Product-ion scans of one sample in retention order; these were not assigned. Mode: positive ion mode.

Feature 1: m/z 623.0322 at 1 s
strong (>30%): 623.0314 540.0060 477.9896 558.0161
medium (5-30%): 475.9941 393.9706 455.9872 413.9770 415.9733 541.0078

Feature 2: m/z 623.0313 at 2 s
strong (>30%): 623.0317 540.0060 477.9891 558.0167
medium (5-30%): 475.9938 393.9701 455.9876 415.9732 413.9771 541.0085

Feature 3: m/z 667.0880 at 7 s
strong (>30%): 622.0316
medium (5-30%): 623.0370 540.0054 558.0098 624.0150 152.0588 195.0155
weak (<5%): 287.9538 176.9948

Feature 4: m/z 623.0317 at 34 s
strong (>30%): 623.0309 540.0052 477.9879 558.0162
medium (5-30%): 475.9926 393.9699 455.9860 413.9757 415.9733 541.0079

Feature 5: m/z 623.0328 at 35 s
strong (>30%): 623.0325 540.0063 477.9900
medium (5-30%): 558.0186 393.9708 475.9939 455.9884 415.9726 413.9776 541.0097

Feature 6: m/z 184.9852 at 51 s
strong (>30%): 116.9728 131.9729
medium (5-30%): 113.9647 118.9675 97.9700 117.9792 136.9534 98.9633 139.9864 119.9772

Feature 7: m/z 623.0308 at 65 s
strong (>30%): 623.0348 540.0081 477.9914 558.0182
medium (5-30%): 393.9733 455.9904 475.9970 413.9790 331.9563 541.0110

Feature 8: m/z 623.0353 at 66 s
strong (>30%): 540.0042 623.0293 477.9875 558.0113
medium (5-30%): 393.9666 475.9905 455.9844 415.9708 413.9719 541.0069

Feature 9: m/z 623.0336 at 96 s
strong (>30%): 623.0375 540.0118 477.9934 558.0202
medium (5-30%): 393.9722 476.0009 455.9905 413.9827 541.0201 415.9764

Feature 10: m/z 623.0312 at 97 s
strong (>30%): 623.0342 540.0054 477.9876 558.0173
medium (5-30%): 475.9917 393.9691 455.9875 413.9736 415.9718 331.9542

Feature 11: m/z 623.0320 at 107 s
strong (>30%): 540.0088 623.0348 477.9917 558.0195
medium (5-30%): 475.9950 393.9733 455.9888 413.9789 415.9741 541.0091

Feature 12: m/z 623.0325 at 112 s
strong (>30%): 540.0065 623.0320 477.9888 558.0173
medium (5-30%): 475.9934 393.9710 455.9879 413.9774 415.9718 331.9531

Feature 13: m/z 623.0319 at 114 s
strong (>30%): 540.0086 623.0387 477.9918 558.0176
medium (5-30%): 475.9949 393.9717 455.9899 413.9779 415.9723 331.9538

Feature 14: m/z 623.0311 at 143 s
strong (>30%): 623.0320 540.0068 477.9894 558.0169
medium (5-30%): 475.9948 393.9718 455.9897 415.9738 331.9550 413.9771

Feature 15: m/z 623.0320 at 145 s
strong (>30%): 623.0305 540.0066 477.9897 558.0164
medium (5-30%): 393.9718 475.9945 455.9865 413.9765 415.9723 541.0090

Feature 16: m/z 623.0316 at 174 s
strong (>30%): 623.0305 540.0062 477.9888 558.0164
medium (5-30%): 475.9935 393.9706 455.9870 413.9782 541.0081 415.9716

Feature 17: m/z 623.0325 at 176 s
strong (>30%): 540.0052 623.0308 477.9885 558.0151
medium (5-30%): 393.9691 475.9930 455.9868 413.9741 415.9709 331.9519

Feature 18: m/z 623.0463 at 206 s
strong (>30%): 540.0533 478.0282 558.0633
medium (5-30%): 539.9512 476.0333 394.0042 456.0224 416.0040 558.0148 393.9695

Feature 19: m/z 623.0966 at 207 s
strong (>30%): 540.0314 478.0117 558.0445
medium (5-30%): 476.0182 393.9957 456.0127 539.9246 414.0125 541.0316 415.9953

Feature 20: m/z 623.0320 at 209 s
strong (>30%): 540.0058 623.0314 477.9893 558.0168
medium (5-30%): 475.9933 393.9717 455.9870 413.9774 331.9533 415.9737

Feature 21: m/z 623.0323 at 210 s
strong (>30%): 623.0316 540.0061 477.9896 558.0162
medium (5-30%): 475.9924 393.9701 455.9883 415.9720 413.9772 541.0071

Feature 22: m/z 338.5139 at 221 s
strong (>30%): 244.1659 110.0722
medium (5-30%): 266.1601 217.1331 147.1134 130.0862 226.1534 245.1679 240.1297 248.1521

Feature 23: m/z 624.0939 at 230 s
strong (>30%): 622.0470
medium (5-30%): 540.0211
weak (<5%): 478.0037 558.0370 476.0063 455.9998

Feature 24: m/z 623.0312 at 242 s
strong (>30%): 623.0322 540.0058 477.9907 558.0167
medium (5-30%): 475.9935 393.9711 455.9872 413.9771 415.9732 541.0089

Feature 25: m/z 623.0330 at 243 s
strong (>30%): 540.0057 623.0309 477.9892 558.0156
medium (5-30%): 475.9932 393.9705 455.9881 415.9726 413.9774 331.9552

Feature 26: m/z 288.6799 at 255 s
strong (>30%): 223.1551 110.0711 251.1508 178.1331
medium (5-30%): 116.0692 224.1581 252.1535 206.1296 111.0720 233.1395

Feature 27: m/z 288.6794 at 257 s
strong (>30%): 223.1556 110.0733 251.1515 116.0748
medium (5-30%): 178.1352 224.1603 206.1360 252.1618 179.1345 251.1106

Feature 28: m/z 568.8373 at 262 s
strong (>30%): 230.1132
medium (5-30%): 231.1167 226.1204 468.2433 213.0867 339.2029
weak (<5%): 198.1259 133.0620 129.1014 469.2514

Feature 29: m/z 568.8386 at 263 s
strong (>30%): 230.1132
medium (5-30%): 226.1175 468.2461 213.0881 339.2025 231.1136 469.2492
weak (<5%): 243.1392 129.1028 133.0587

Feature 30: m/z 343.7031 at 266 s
strong (>30%): 214.1304 229.1545 169.1094 197.1023
medium (5-30%): 112.0898 157.1066 311.1941 215.1298 217.1361 295.1816

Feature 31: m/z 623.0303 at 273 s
strong (>30%): 540.0032 623.0294 477.9875 558.0145
medium (5-30%): 393.9702 475.9921 455.9862 413.9749 415.9706 541.0073

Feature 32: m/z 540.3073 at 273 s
strong (>30%): 215.1391 200.1391 308.1954
medium (5-30%): 228.1325 409.2381 199.1063 201.1423 183.1512 211.1425 183.1146

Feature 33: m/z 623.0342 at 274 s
strong (>30%): 540.0347 540.0156 477.9947 478.0150 558.0341 393.9745
medium (5-30%): 475.9947 539.9299 455.9940 413.9851

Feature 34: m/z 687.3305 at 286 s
strong (>30%): 229.1556
medium (5-30%): 440.2512 217.0850 534.2173 212.1037 288.1226 189.0869 622.0310 230.1190 516.2048

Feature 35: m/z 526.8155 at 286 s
strong (>30%): 229.1544
medium (5-30%): 155.0796 127.0861 376.2238
weak (<5%): 245.1275 302.1529 183.1467 523.3379 284.1364 399.2091

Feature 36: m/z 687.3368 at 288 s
strong (>30%): 229.1533 217.0822
medium (5-30%): 440.2456 534.2191 288.1204 647.3056 230.1555 325.1894 441.2533 212.0980

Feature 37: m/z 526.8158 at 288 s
strong (>30%): 229.1552 155.0823
medium (5-30%): 127.0855 183.1499 302.1598 120.0797 152.0555 159.0870
weak (<5%): 313.1919 221.1245

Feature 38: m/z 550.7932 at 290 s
strong (>30%): 230.1126
medium (5-30%): 337.2240 365.2207 183.1488 263.1381 217.1348 155.0811 366.2210 235.1421 245.1280

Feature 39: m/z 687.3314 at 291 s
strong (>30%): 229.1557
medium (5-30%): 230.1597 217.0832 440.2546 212.1009 534.2186 309.1454 441.2583 288.1186 535.2263

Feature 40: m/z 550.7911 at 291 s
strong (>30%): 230.1136 337.2252
medium (5-30%): 365.2169 136.0759 213.0873 235.1472 231.1205 252.1328 217.1320 338.2219

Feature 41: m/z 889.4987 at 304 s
strong (>30%): 383.2333 229.1595 627.3328
medium (5-30%): 384.2252 245.1336 628.3844 217.1299 286.1891 628.3594 230.1173

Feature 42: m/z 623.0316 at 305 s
strong (>30%): 540.0079 623.0341 477.9908
medium (5-30%): 558.0181 475.9960 393.9728 455.9889 415.9737 413.9773 541.0114

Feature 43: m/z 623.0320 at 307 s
strong (>30%): 540.0051 623.0311 477.9876 558.0157
medium (5-30%): 475.9924 393.9704 455.9877 413.9773 415.9717 541.0084

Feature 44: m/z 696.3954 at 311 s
strong (>30%): 245.1160 200.1409 342.1822
medium (5-30%): 622.0330 583.3253 246.1207 584.3306 228.1297 314.1874 244.1273

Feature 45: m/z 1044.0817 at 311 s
strong (>30%): 245.1129 827.4272
medium (5-30%): 828.4299 583.3154 246.1194 116.0711 355.1653 683.3877
weak (<5%): 926.4772 342.1837

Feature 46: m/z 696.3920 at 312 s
strong (>30%): 245.1152 200.1412
medium (5-30%): 583.3312 246.1162 622.0296 638.3499 342.1853 584.3234 455.2637 228.1346

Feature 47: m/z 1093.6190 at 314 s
strong (>30%): 344.1795
medium (5-30%): 927.5081 926.5002 345.1854 227.1026 583.3124 344.1370 928.4961 926.4042 472.2413

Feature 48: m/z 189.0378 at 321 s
strong (>30%): 169.0347
medium (5-30%): 167.0557 170.0353 151.0235 149.0425 133.0171
weak (<5%): 142.0651 171.0380 168.0972 136.9573

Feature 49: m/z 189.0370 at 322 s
strong (>30%): 169.0338
medium (5-30%): 167.0580 133.0131 170.0353 151.0240 168.0547
weak (<5%): 149.0443 98.1012 107.0859 119.9747

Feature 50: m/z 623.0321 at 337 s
strong (>30%): 540.0042 623.0314 477.9877 558.0149
medium (5-30%): 475.9919 393.9707 455.9864 415.9712 413.9764 331.9543

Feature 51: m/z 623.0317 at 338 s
strong (>30%): 623.0329 540.0057 477.9891 558.0163
medium (5-30%): 393.9704 475.9932 455.9866 415.9718 541.0070 413.9762

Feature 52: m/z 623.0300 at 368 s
strong (>30%): 540.0093 477.9939 558.0237
medium (5-30%): 393.9717 475.9948 455.9889 413.9793 415.9747 331.9545 351.9583

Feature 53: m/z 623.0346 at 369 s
strong (>30%): 540.0048 623.0317 477.9878 558.0134
medium (5-30%): 393.9685 455.9852 475.9911 415.9698 413.9749 541.0120

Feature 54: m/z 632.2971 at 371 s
strong (>30%): 229.1551
medium (5-30%): 104.0529 245.1116 230.1579 185.0918 255.1010 183.1519 270.1422 170.0538 157.0923

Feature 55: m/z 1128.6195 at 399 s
strong (>30%): 344.1794 926.4864
medium (5-30%): 927.5043 345.1811 583.3184 472.2272 1033.5834 346.1759 891.4542 963.1554

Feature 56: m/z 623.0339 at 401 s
strong (>30%): 540.0092 623.0326 477.9924 558.0186
medium (5-30%): 475.9970 393.9708 455.9890 413.9768 331.9537 415.9731

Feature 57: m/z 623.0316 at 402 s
strong (>30%): 540.0082 623.0345 477.9910 558.0199
medium (5-30%): 475.9962 393.9735 455.9920 413.9772 541.0120 415.9757

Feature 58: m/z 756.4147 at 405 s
strong (>30%): 176.0372 201.1237 247.0729 344.1801 490.1584 199.1822 264.1050 187.1429
medium (5-30%): 129.1020 219.0780

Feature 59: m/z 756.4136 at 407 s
strong (>30%): 176.0391 247.0776 490.1610 201.1225 229.1211
medium (5-30%): 344.1856 264.1040 286.1339 219.0840 230.1212

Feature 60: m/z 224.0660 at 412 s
strong (>30%): 207.0310 209.0142 191.0011
medium (5-30%): 169.0360 210.0117 171.0181 208.0331 214.9873 192.9999 192.0517

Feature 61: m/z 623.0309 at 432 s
strong (>30%): 623.0344 540.0072 477.9905 558.0166
medium (5-30%): 475.9932 455.9852 393.9718 413.9779 415.9713 331.9524

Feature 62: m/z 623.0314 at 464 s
strong (>30%): 540.0051 623.0315 477.9890 558.0154
medium (5-30%): 393.9693 455.9870 475.9934 415.9706 413.9758 331.9533

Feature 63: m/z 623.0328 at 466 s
strong (>30%): 540.0054 623.0306 477.9895 558.0166
medium (5-30%): 393.9703 475.9940 455.9872 415.9719 413.9778 541.0111

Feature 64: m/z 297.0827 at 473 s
strong (>30%): 283.0312 266.9991 225.0432
medium (5-30%): 281.0502 284.0320 265.0170 285.0280 268.9896 268.0000 226.0426

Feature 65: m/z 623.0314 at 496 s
strong (>30%): 540.0057 623.0319 477.9882 558.0187
medium (5-30%): 475.9942 393.9704 455.9854 413.9765 331.9528 415.9718

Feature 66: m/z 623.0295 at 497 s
strong (>30%): 540.0039 623.0297 477.9876 558.0157
medium (5-30%): 475.9920 455.9847 393.9689 415.9702 413.9755 331.9535

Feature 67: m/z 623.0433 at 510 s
strong (>30%): 540.0049 623.0369 477.9855 558.0141
medium (5-30%): 455.9871 393.9679 475.9904 331.9517 415.9665 413.9742

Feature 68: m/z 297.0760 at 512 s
strong (>30%): 283.0254 266.9946 284.0247
medium (5-30%): 281.0448 225.0405 268.0003 268.9844 265.0196 227.0294 249.1585

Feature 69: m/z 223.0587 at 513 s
strong (>30%): 207.0312 209.0152 191.0002 208.0291 163.0896 208.9789 207.0003 210.0065
medium (5-30%): 190.9757 141.9610

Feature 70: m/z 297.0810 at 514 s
strong (>30%): 283.0239 266.9948
medium (5-30%): 284.0205 285.0245 225.0385 267.9941 266.0061 281.0472 237.1098 226.0380

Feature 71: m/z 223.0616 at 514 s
strong (>30%): 207.0232 209.0057 208.0284
medium (5-30%): 190.9920 192.0012 119.0477 210.0002 176.1358 107.0714 182.0769

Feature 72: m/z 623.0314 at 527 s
strong (>30%): 540.0074 623.0328 477.9898 558.0174
medium (5-30%): 393.9704 475.9921 455.9887 415.9745 413.9767 331.9546

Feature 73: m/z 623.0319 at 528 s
strong (>30%): 540.0135 477.9937 558.0214
medium (5-30%): 393.9723 475.9999 455.9933 413.9767 415.9768 331.9552 541.0223

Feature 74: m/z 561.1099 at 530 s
strong (>30%): 561.1126
medium (5-30%): 226.0430 357.0652 309.3252 163.0982 282.2808 559.5249 212.1000 310.2904 283.0276

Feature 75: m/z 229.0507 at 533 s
strong (>30%): 183.0921
medium (5-30%): 149.0781 184.0935 148.0869 124.0891 189.1074 182.1531 185.1055 115.9607 189.0750

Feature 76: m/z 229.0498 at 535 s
strong (>30%): 183.0922
medium (5-30%): 184.0960 148.0891 124.0870 189.1097 227.1267 149.0865 95.0874
weak (<5%): 190.1217 116.1130

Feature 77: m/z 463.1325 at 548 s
strong (>30%): 225.0423 299.0614 223.0640
medium (5-30%): 300.0633 226.0435 285.0091 281.0510 301.0601 167.0559 283.0279

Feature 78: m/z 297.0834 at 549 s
strong (>30%): 283.0314 266.9983 284.0309
medium (5-30%): 225.0423 281.0536 285.0279 226.0415 265.0234 247.0165 266.0143

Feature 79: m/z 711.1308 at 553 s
strong (>30%): 711.1292
medium (5-30%): 417.0357 285.0056 225.0437 360.0302 359.0430 361.0327
weak (<5%): 149.0445 302.0573 344.9767

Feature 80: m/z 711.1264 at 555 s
strong (>30%): 711.1270
medium (5-30%): 224.0698 707.4822 299.0612 361.0264 167.0528 344.1552 357.0762 212.1511 263.1426

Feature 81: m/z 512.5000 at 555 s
strong (>30%): 256.2625 283.2604
medium (5-30%): 512.4961 257.2662 274.2726 284.2606
weak (<5%): 311.2907 102.0908 228.2305 212.2314

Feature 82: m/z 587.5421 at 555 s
strong (>30%): 587.5458 558.0214
medium (5-30%): 455.9834 559.0176 393.9737 475.9943 291.1552 305.2424 413.9572 170.9657

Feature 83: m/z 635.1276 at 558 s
strong (>30%): 635.1262
medium (5-30%): 357.0691 356.0699 301.0660 226.0432 299.0628 300.0668 227.0433 223.0626 305.0107

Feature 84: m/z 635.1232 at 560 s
strong (>30%): 635.1183
medium (5-30%): 355.0662 357.0575
weak (<5%): 224.0689 303.0103 360.0330 285.9957 246.2395 163.0319 339.2547

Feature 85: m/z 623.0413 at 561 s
strong (>30%): 540.0369 539.9711 478.0150 558.0450
medium (5-30%): 393.9940 477.9641 476.0191 456.0116 414.0040 393.9496

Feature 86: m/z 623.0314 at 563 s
strong (>30%): 540.0059 623.0317 477.9895 558.0161
medium (5-30%): 475.9933 393.9689 455.9876 413.9772 415.9718 541.0078

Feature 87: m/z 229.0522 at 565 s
strong (>30%): 183.0917 148.0880
medium (5-30%): 184.0942 124.0870 107.0622 181.1073 171.0935 159.0890
weak (<5%): 182.0930 189.1126

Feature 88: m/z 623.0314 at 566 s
strong (>30%): 623.0340 540.0069 477.9907 558.0175
medium (5-30%): 475.9951 393.9722 455.9886 413.9782 415.9721 541.0088

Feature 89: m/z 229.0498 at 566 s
strong (>30%): 183.0914 148.0875
medium (5-30%): 184.0972 189.1156 172.0880 181.1044 188.0811 107.0597 146.0650
weak (<5%): 147.1131

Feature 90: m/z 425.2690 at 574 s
strong (>30%): 98.0657 229.0073 324.3077 324.3391 128.0071 379.1854 247.0068 255.0840 123.1176 277.0299

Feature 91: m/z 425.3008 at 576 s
strong (>30%): 425.2976
medium (5-30%): 265.0761 247.0096 324.3455 197.0139 198.9982 213.0095 229.0195 324.2900 221.1113

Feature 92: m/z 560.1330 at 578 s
strong (>30%): 560.1305
medium (5-30%): 301.0578 225.0580 224.0643 227.0435 223.0651 287.0062 302.0573 358.0698 300.0660

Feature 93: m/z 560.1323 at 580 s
strong (>30%): 560.1303
medium (5-30%): 301.0604 225.0601 227.0374 223.0620 357.0666 287.0110 358.0622 288.0073 302.0634

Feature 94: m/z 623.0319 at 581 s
strong (>30%): 540.0062 623.0323 477.9896 558.0166
medium (5-30%): 475.9945 393.9712 455.9871 413.9768 541.0102 331.9529

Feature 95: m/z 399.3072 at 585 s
strong (>30%): 399.3068
medium (5-30%): 336.2274 291.1688 397.2695 98.0691
weak (<5%): 354.1987 164.0636 292.1682 155.0871 158.1447

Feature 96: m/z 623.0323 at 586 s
strong (>30%): 623.0311 540.0055 477.9887 558.0153
medium (5-30%): 393.9684 475.9914 455.9850 415.9719 413.9762 541.0110

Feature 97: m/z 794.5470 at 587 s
strong (>30%): 551.3275 607.3920 495.2664 663.4536 552.3315 608.3922
medium (5-30%): 664.4594 496.2705 132.1009 439.2015

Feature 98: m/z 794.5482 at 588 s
strong (>30%): 551.3265 607.3910 495.2652 663.4526 608.3919 664.4548
medium (5-30%): 552.3310 496.2676 132.1019 439.2039

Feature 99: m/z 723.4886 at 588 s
strong (>30%): 685.4345 495.2665 551.3286 607.3899
medium (5-30%): 686.4387 663.4517 552.3314 608.3948 496.2701 664.4537

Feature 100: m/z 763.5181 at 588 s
strong (>30%): 101.0717
medium (5-30%): 102.0942 495.2702 551.3287 608.3975 663.4555 552.3251 607.3884 104.0721
weak (<5%): 103.1249

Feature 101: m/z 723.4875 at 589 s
strong (>30%): 685.4400 551.3307 495.2671 607.3973
medium (5-30%): 686.4459 552.3336 496.2697 608.4005 663.4695 439.2054

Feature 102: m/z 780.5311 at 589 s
strong (>30%): 551.3304 607.3948 495.2687 663.4532 608.3950 552.3349
medium (5-30%): 664.4598 496.2744 118.0873 439.2009

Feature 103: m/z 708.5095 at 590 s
strong (>30%): 607.3893 551.3273 495.2619 663.4452 608.3901 552.3268 357.0683
medium (5-30%): 496.2649 356.0668 664.4559

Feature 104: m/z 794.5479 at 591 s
strong (>30%): 551.3260 607.3885 495.2640 663.4517 608.3926 552.3312
medium (5-30%): 664.4531 496.2690 132.1019 439.2016

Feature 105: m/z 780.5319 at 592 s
strong (>30%): 551.3298 607.3918 495.2660 663.4568 608.3986 552.3331
medium (5-30%): 664.4573 496.2719 118.0863 609.4008

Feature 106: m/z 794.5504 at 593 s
strong (>30%): 551.3267 607.3900 495.2645 663.4537 552.3311 608.3949
medium (5-30%): 664.4552 496.2682 132.1012 439.2012

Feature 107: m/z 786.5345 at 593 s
strong (>30%): 124.0870
medium (5-30%): 125.0827 551.3245 607.3882 495.2652 552.3290 663.4513 608.3960 496.2632 664.4560

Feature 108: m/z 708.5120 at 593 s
strong (>30%): 551.3274 495.2646 607.3901 663.4534 496.2636 552.3338
medium (5-30%): 608.3913 664.4549 439.2013 440.2053

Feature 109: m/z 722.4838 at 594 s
strong (>30%): 495.2618 551.3252 685.4335 607.3892 663.4524 552.3282
medium (5-30%): 496.2653 608.3926 439.1991 664.4564

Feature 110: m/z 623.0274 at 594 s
strong (>30%): 540.0011 623.0285 477.9856 558.0142
medium (5-30%): 393.9663 475.9896 455.9832 415.9669 413.9721 541.0066

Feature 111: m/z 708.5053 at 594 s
strong (>30%): 551.3351 607.3995 495.2694 663.4694
medium (5-30%): 608.3937 552.3412 495.1892 608.4387 439.2047 496.2956

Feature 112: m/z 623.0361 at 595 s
strong (>30%): 623.0272 540.0021 477.9853
medium (5-30%): 558.0130 475.9913 393.9677 455.9865 415.9707 413.9753 541.0072

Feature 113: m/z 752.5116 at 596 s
strong (>30%): 551.3287 495.2647 607.3898 663.4520 552.3309 608.3842
medium (5-30%): 664.4518 496.2667 685.4333 439.2017

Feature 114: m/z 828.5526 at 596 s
strong (>30%): 166.0986 165.1129
medium (5-30%): 124.0863 167.1014 663.4671 495.2749 551.3307 607.4059 164.0930 168.0847

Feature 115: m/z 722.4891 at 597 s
strong (>30%): 495.2701 551.3348 685.4420 607.3978 663.4568
medium (5-30%): 552.3364 496.2735 608.4023 439.2073 664.4646

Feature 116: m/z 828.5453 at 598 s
strong (>30%): 166.0984 165.1145
medium (5-30%): 607.3917 163.0993 167.1000 495.2725 124.0865 164.0894 663.4587 552.3379

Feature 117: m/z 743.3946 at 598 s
strong (>30%): 685.4374 686.4330
medium (5-30%): 495.2643 607.3889 551.3276 663.4385 552.3220 687.4396 496.2644 609.4058

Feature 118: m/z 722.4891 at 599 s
strong (>30%): 495.2651 551.3289 607.3915 685.4363 552.3324
medium (5-30%): 496.2695 608.3966 663.4567 439.2032 664.4619

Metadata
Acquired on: maXis
Run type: blank
Method: C18 reversed phase, maXis Q-TOF, ESI positive
Title: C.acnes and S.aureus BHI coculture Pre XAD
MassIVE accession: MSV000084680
